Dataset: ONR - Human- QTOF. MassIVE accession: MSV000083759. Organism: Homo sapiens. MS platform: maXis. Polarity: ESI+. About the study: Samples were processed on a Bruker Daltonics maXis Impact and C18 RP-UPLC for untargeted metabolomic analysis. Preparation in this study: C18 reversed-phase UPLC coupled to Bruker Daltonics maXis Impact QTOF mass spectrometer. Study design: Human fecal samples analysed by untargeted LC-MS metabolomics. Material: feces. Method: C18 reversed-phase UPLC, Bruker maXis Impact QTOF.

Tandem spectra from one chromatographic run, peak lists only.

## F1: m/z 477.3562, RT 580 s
BEGIN PEAKS
477.355=100
475.339=11
184.890=8
417.368=7
363.171=6
307.109=5
181.083=4
END PEAKS

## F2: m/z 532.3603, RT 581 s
BEGIN PEAKS
532.361=100
529.378=5
277.144=5
184.886=4
529.423=4
227.126=4
530.427=4
209.085=3
530.391=3
473.387=3
END PEAKS

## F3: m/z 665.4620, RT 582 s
BEGIN PEAKS
665.460=100
663.477=62
311.292=22
662.449=19
662.944=12
506.355=10
283.261=10
477.363=10
505.351=9
662.587=9
END PEAKS

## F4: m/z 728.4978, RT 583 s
BEGIN PEAKS
728.498=100
725.503=7
725.834=6
726.502=4
685.439=4
724.969=2
401.232=2
489.339=2
157.090=2
108.084=2
END PEAKS

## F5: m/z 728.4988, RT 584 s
BEGIN PEAKS
728.500=100
725.488=6
725.829=5
401.236=3
726.506=2
726.166=2
184.072=2
725.414=2
181.086=2
141.093=1
END PEAKS

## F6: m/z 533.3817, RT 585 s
BEGIN PEAKS
533.383=100
531.371=33
195.100=8
277.140=8
282.284=7
123.113=7
121.100=6
123.043=6
189.165=6
242.855=5
END PEAKS

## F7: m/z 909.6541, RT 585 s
BEGIN PEAKS
909.653=100
907.581=15
553.232=8
906.593=6
508.753=4
END PEAKS

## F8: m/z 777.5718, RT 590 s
BEGIN PEAKS
777.572=100
775.539=18
774.531=12
559.397=4
421.222=4
124.119=4
776.000=4
END PEAKS

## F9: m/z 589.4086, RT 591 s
BEGIN PEAKS
589.411=100
587.552=58
587.395=10
333.167=9
184.889=4
331.152=4
109.098=3
586.413=3
334.170=2
END PEAKS

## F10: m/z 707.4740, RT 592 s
BEGIN PEAKS
707.471=100
705.481=14
519.369=11
704.493=8
533.384=8
209.116=6
197.076=5
423.198=5
184.073=5
424.202=4
END PEAKS

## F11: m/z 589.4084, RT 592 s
BEGIN PEAKS
589.408=100
587.552=62
333.165=7
587.427=7
587.401=7
184.888=4
335.182=3
331.149=3
377.308=2
352.263=2
END PEAKS

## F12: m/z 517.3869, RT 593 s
BEGIN PEAKS
261.146=100
517.383=56
262.148=13
515.373=12
515.445=10
233.114=8
235.125=5
211.087=4
END PEAKS

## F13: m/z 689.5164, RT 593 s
BEGIN PEAKS
689.524=100
687.460=24
227.130=10
686.453=7
668.489=5
357.276=5
358.282=5
295.143=5
395.366=4
238.111=4
END PEAKS

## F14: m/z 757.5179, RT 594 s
BEGIN PEAKS
757.518=100
755.512=5
189.110=3
117.092=3
137.058=2
505.349=2
754.537=2
501.280=2
331.209=2
END PEAKS

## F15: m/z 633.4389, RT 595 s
BEGIN PEAKS
633.434=100
631.418=20
477.352=12
630.410=10
333.201=7
123.080=5
207.097=4
179.102=4
630.529=4
571.412=4
END PEAKS

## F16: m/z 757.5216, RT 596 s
BEGIN PEAKS
757.521=100
755.524=3
227.128=2
755.463=2
125.095=1
679.431=1
80.949=1
589.403=1
284.815=1
163.112=1
END PEAKS

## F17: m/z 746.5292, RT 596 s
BEGIN PEAKS
744.846=100
743.515=15
175.129=10
447.293=10
679.454=10
117.088=9
389.245=9
505.336=8
233.173=8
448.288=7
END PEAKS

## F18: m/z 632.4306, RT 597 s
BEGIN PEAKS
632.431=100
477.354=10
629.409=10
629.448=9
629.497=8
123.042=5
211.094=5
630.432=5
235.093=5
137.055=4
END PEAKS

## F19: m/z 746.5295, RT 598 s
BEGIN PEAKS
744.846=100
743.503=17
389.254=16
331.207=13
175.132=12
563.380=12
447.290=11
621.416=11
679.470=9
117.092=9
END PEAKS

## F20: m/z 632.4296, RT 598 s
BEGIN PEAKS
632.430=100
630.465=9
629.446=9
225.075=8
629.505=7
630.412=6
333.202=6
184.893=5
121.064=5
587.420=5
END PEAKS

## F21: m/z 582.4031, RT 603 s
BEGIN PEAKS
582.404=100
579.666=10
579.420=9
580.435=6
197.078=4
415.271=4
283.260=4
580.603=4
80.947=3
579.368=3
END PEAKS

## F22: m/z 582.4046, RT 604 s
BEGIN PEAKS
582.405=100
579.426=10
580.421=5
579.663=5
579.350=3
212.098=2
162.907=2
282.274=2
195.104=2
580.603=2
END PEAKS

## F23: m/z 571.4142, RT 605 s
BEGIN PEAKS
317.173=100
184.887=56
569.317=48
295.151=46
80.947=39
284.816=39
209.077=35
237.121=30
396.376=29
569.419=28
END PEAKS

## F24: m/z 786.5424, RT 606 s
BEGIN PEAKS
786.543=100
284.813=4
783.588=3
783.521=3
187.035=2
784.502=2
197.074=2
617.442=2
504.262=2
109.100=2
END PEAKS

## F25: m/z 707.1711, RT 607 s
BEGIN PEAKS
707.169=100
705.486=8
704.502=5
355.072=5
223.063=4
184.074=3
358.068=3
361.024=3
356.070=2
357.070=2
END PEAKS

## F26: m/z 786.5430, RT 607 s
BEGIN PEAKS
786.540=100
783.517=3
284.812=3
389.255=1
477.352=1
784.590=1
148.004=1
784.490=1
99.081=1
END PEAKS

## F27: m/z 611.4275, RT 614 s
BEGIN PEAKS
611.424=100
184.886=4
608.451=4
255.234=4
283.265=3
609.374=3
329.158=2
609.318=2
END PEAKS

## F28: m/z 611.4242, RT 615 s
BEGIN PEAKS
611.424=100
283.261=5
184.888=3
311.151=3
255.233=3
139.073=2
123.037=2
207.134=2
197.076=2
411.371=2
END PEAKS

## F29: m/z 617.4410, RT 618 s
BEGIN PEAKS
540.007=100
617.440=90
333.167=52
477.994=37
615.430=31
558.014=31
393.970=25
455.990=23
475.994=22
413.977=19
END PEAKS

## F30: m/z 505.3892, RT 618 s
BEGIN PEAKS
505.387=100
184.890=11
503.412=11
242.841=9
502.389=9
503.367=8
503.322=7
197.077=6
503.251=5
123.040=5
END PEAKS
